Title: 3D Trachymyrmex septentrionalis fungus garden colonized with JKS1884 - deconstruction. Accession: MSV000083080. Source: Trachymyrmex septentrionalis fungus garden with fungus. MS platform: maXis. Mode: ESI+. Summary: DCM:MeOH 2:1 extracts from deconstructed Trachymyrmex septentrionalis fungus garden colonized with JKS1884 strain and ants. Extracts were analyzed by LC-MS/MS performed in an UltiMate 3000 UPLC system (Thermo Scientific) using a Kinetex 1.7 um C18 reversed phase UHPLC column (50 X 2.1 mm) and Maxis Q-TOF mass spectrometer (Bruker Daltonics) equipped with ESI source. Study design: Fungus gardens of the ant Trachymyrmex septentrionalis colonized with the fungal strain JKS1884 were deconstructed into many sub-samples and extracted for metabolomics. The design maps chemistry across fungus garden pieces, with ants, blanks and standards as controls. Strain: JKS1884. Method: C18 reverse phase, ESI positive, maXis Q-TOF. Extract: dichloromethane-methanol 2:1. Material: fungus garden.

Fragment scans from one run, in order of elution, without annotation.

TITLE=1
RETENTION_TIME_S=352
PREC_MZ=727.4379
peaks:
MZ 142.0857 INT 5
MZ 183.1504 INT 4
MZ 201.1591 INT 58
MZ 202.1628 INT 9
MZ 215.1762 INT 11
MZ 257.1134 INT 40
MZ 270.1441 INT 4
MZ 271.1275 INT 88
MZ 272.1313 INT 18
MZ 284.1552 INT 5
MZ 342.2003 INT 13
MZ 356.1839 INT 10
MZ 369.2121 INT 20
MZ 370.1971 INT 100
MZ 371.1982 INT 21
MZ 384.2104 INT 35
MZ 385.2167 INT 6
MZ 409.2789 INT 5
MZ 441.2320 INT 7
MZ 455.2493 INT 80
MZ 456.2531 INT 23
MZ 469.2633 INT 29
MZ 470.2688 INT 8
MZ 617.3970 INT 19
MZ 618.3998 INT 5
MZ 631.4166 INT 49
MZ 632.4209 INT 21
MZ 633.4130 INT 5
//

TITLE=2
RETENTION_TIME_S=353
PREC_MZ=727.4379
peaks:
MZ 201.1599 INT 32
MZ 202.1633 INT 6
MZ 215.1750 INT 28
MZ 216.1769 INT 5
MZ 257.1133 INT 100
MZ 258.1169 INT 8
MZ 270.1428 INT 10
MZ 271.1298 INT 23
MZ 324.2286 INT 10
MZ 328.1851 INT 14
MZ 342.2005 INT 11
MZ 356.1793 INT 64
MZ 357.1797 INT 12
MZ 369.2108 INT 33
MZ 370.1960 INT 72
MZ 371.2024 INT 14
MZ 384.2128 INT 16
MZ 409.2773 INT 6
MZ 441.2345 INT 57
MZ 442.2361 INT 15
MZ 455.2504 INT 67
MZ 456.2512 INT 18
MZ 469.2661 INT 18
MZ 617.4044 INT 10
MZ 631.4163 INT 43
MZ 632.4219 INT 13
MZ 645.4292 INT 34
MZ 646.4323 INT 14
//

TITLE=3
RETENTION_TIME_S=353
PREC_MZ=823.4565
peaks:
MZ 102.0566 INT 6
MZ 128.0712 INT 5
MZ 142.0868 INT 3
MZ 185.0913 INT 3
MZ 215.1393 INT 2
MZ 245.1185 INT 2
MZ 257.1127 INT 94
MZ 258.1150 INT 15
MZ 266.1508 INT 7
MZ 270.1442 INT 27
MZ 271.1283 INT 15
MZ 272.1321 INT 2
MZ 284.1592 INT 18
MZ 285.1656 INT 3
MZ 328.1807 INT 2
MZ 341.2182 INT 3
MZ 342.2010 INT 17
MZ 343.2040 INT 5
MZ 369.2108 INT 36
MZ 370.1981 INT 100
MZ 371.1991 INT 19
MZ 372.1964 INT 3
MZ 384.2191 INT 3
MZ 454.2637 INT 14
MZ 455.2484 INT 68
MZ 456.2532 INT 17
MZ 457.2509 INT 4
MZ 469.2651 INT 2
//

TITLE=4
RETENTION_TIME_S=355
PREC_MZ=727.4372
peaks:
MZ 128.0712 INT 8
MZ 201.1598 INT 44
MZ 202.1611 INT 5
MZ 215.1752 INT 12
MZ 257.1125 INT 94
MZ 258.1156 INT 9
MZ 270.1448 INT 13
MZ 271.1339 INT 5
MZ 284.1603 INT 7
MZ 324.2258 INT 7
MZ 342.2018 INT 19
MZ 356.1812 INT 12
MZ 369.2124 INT 23
MZ 370.1963 INT 97
MZ 371.1996 INT 22
MZ 383.2268 INT 11
MZ 384.2255 INT 5
MZ 409.2800 INT 10
MZ 410.2821 INT 5
MZ 441.2335 INT 10
MZ 455.2497 INT 100
MZ 456.2522 INT 25
MZ 457.2552 INT 4
MZ 468.2806 INT 8
MZ 469.2794 INT 5
MZ 631.4147 INT 67
MZ 632.4212 INT 23
MZ 645.4335 INT 9
//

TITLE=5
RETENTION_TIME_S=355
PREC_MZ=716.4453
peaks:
MZ 128.0708 INT 8
MZ 183.1492 INT 4
MZ 201.1598 INT 23
MZ 211.1435 INT 11
MZ 215.1751 INT 5
MZ 257.1123 INT 90
MZ 258.1159 INT 11
MZ 266.1489 INT 4
MZ 284.1588 INT 27
MZ 285.1633 INT 4
MZ 324.2270 INT 32
MZ 325.2310 INT 7
MZ 328.1849 INT 4
MZ 341.2169 INT 4
MZ 342.2013 INT 17
MZ 356.1823 INT 9
MZ 369.2122 INT 59
MZ 370.1966 INT 100
MZ 371.2003 INT 19
MZ 395.2636 INT 6
MZ 409.2796 INT 48
MZ 410.2822 INT 13
MZ 441.2358 INT 8
MZ 455.2484 INT 75
MZ 456.2511 INT 20
MZ 609.4312 INT 4
MZ 692.4339 INT 13
MZ 693.4390 INT 5
//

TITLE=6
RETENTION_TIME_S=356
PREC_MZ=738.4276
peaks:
MZ 201.1603 INT 28
MZ 202.1637 INT 17
MZ 215.1751 INT 27
MZ 255.1719 INT 17
MZ 256.1308 INT 36
MZ 257.1123 INT 30
MZ 270.1419 INT 25
MZ 271.1293 INT 23
MZ 324.2292 INT 16
MZ 340.2702 INT 15
MZ 368.2533 INT 100
MZ 369.2128 INT 18
MZ 370.2112 INT 22
MZ 383.2163 INT 15
MZ 384.2198 INT 27
MZ 453.3062 INT 67
MZ 454.2617 INT 16
MZ 454.3109 INT 20
MZ 455.2666 INT 28
MZ 468.2805 INT 13
MZ 470.2780 INT 18
MZ 510.3302 INT 89
MZ 631.4161 INT 21
MZ 722.5231 INT 14
MZ 735.4221 INT 56
MZ 735.9230 INT 40
MZ 736.4189 INT 23
MZ 738.4254 INT 87
//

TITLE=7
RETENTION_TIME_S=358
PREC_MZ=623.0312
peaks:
MZ 183.1486 INT 4
MZ 211.1433 INT 9
MZ 269.9349 INT 4
MZ 287.9482 INT 5
MZ 289.9426 INT 8
MZ 290.9299 INT 4
MZ 291.9403 INT 4
MZ 324.2261 INT 10
MZ 329.9572 INT 4
MZ 331.9538 INT 13
MZ 333.9478 INT 4
MZ 351.9593 INT 9
MZ 353.9539 INT 6
MZ 373.9641 INT 5
MZ 393.9699 INT 22
MZ 395.9651 INT 5
MZ 413.9755 INT 16
MZ 415.9716 INT 13
MZ 455.9865 INT 19
MZ 457.9829 INT 7
MZ 475.9932 INT 23
MZ 477.9889 INT 41
MZ 478.9825 INT 4
MZ 540.0057 INT 100
MZ 541.0066 INT 12
MZ 558.0159 INT 35
MZ 559.0179 INT 5
MZ 623.0317 INT 87
//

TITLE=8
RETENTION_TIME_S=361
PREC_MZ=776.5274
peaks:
MZ 125.0839 INT 1
MZ 163.1159 INT 1
MZ 184.0704 INT 4
MZ 202.1141 INT 1
MZ 206.9710 INT 1
MZ 279.1703 INT 1
MZ 319.2145 INT 2
MZ 339.2867 INT 3
MZ 340.2885 INT 2
MZ 362.2710 INT 3
MZ 369.2174 INT 1
MZ 373.2017 INT 1
MZ 393.2500 INT 2
MZ 409.2753 INT 1
MZ 414.1639 INT 1
MZ 479.2163 INT 2
MZ 479.2824 INT 4
MZ 480.2269 INT 2
MZ 483.2959 INT 2
MZ 499.3030 INT 1
MZ 525.3402 INT 2
MZ 603.3620 INT 2
MZ 631.4067 INT 1
MZ 637.2321 INT 1
MZ 741.9308 INT 1
MZ 773.5119 INT 1
MZ 774.5179 INT 4
MZ 776.5275 INT 100
//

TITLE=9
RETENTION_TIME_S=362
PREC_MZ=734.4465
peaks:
MZ 102.0565 INT 3
MZ 142.0870 INT 8
MZ 201.1602 INT 37
MZ 202.1640 INT 4
MZ 215.1747 INT 13
MZ 257.1122 INT 13
MZ 271.1283 INT 96
MZ 272.1309 INT 14
MZ 284.1600 INT 3
MZ 324.2273 INT 3
MZ 328.1860 INT 4
MZ 356.2173 INT 12
MZ 369.2114 INT 16
MZ 370.1978 INT 27
MZ 371.2007 INT 6
MZ 384.2109 INT 100
MZ 385.2141 INT 19
MZ 409.2807 INT 5
MZ 455.2496 INT 22
MZ 456.2521 INT 5
MZ 469.2650 INT 99
MZ 470.2685 INT 25
MZ 471.2692 INT 5
MZ 631.4155 INT 69
MZ 632.4176 INT 26
MZ 633.4203 INT 5
MZ 645.4296 INT 15
MZ 646.4351 INT 5
//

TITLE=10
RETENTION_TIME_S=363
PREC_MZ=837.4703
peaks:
MZ 102.0543 INT 2
MZ 114.0928 INT 2
MZ 142.0859 INT 12
MZ 185.0933 INT 3
MZ 215.1387 INT 2
MZ 243.1352 INT 4
MZ 257.1131 INT 9
MZ 266.1497 INT 3
MZ 270.1439 INT 3
MZ 271.1285 INT 100
MZ 272.1320 INT 14
MZ 273.1349 INT 2
MZ 284.1604 INT 14
MZ 285.1625 INT 3
MZ 328.1870 INT 4
MZ 356.2173 INT 13
MZ 357.2198 INT 2
MZ 369.2117 INT 10
MZ 370.1956 INT 7
MZ 383.2317 INT 4
MZ 384.2119 INT 83
MZ 385.2162 INT 14
MZ 386.2213 INT 3
MZ 455.2510 INT 5
MZ 469.2659 INT 43
MZ 470.2683 INT 9
MZ 485.2621 INT 3
MZ 544.3377 INT 4
//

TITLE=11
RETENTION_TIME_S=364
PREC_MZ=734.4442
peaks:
MZ 128.0706 INT 5
MZ 201.1590 INT 10
MZ 215.1750 INT 44
MZ 216.1786 INT 5
MZ 257.1126 INT 72
MZ 258.1149 INT 8
MZ 270.1436 INT 10
MZ 271.1290 INT 21
MZ 284.1609 INT 6
MZ 324.2256 INT 5
MZ 342.2008 INT 16
MZ 369.2108 INT 18
MZ 370.1958 INT 100
MZ 371.1988 INT 20
MZ 383.2279 INT 10
MZ 384.2133 INT 20
MZ 385.2193 INT 5
MZ 409.2811 INT 7
MZ 455.2489 INT 95
MZ 456.2510 INT 25
MZ 468.2795 INT 8
MZ 469.2648 INT 21
MZ 470.2677 INT 5
MZ 631.4146 INT 15
MZ 632.4208 INT 6
MZ 645.4298 INT 63
MZ 646.4332 INT 22
MZ 647.4351 INT 6
//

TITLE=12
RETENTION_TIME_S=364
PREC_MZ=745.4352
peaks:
MZ 215.1744 INT 6
MZ 257.1180 INT 1
MZ 270.1422 INT 3
MZ 271.1450 INT 1
MZ 370.1986 INT 2
MZ 371.1960 INT 1
MZ 383.2280 INT 4
MZ 384.2230 INT 1
MZ 455.2473 INT 2
MZ 468.2798 INT 3
MZ 469.2802 INT 3
MZ 515.3074 INT 5
MZ 515.8054 INT 4
MZ 610.3722 INT 1
MZ 617.3794 INT 4
MZ 617.8845 INT 2
MZ 618.3808 INT 2
MZ 621.3441 INT 2
MZ 621.8393 INT 1
MZ 622.3519 INT 1
MZ 645.4247 INT 3
MZ 646.4408 INT 2
MZ 647.4459 INT 1
MZ 661.4078 INT 1
MZ 742.4276 INT 28
MZ 742.9263 INT 30
MZ 743.4308 INT 16
MZ 745.4351 INT 100
//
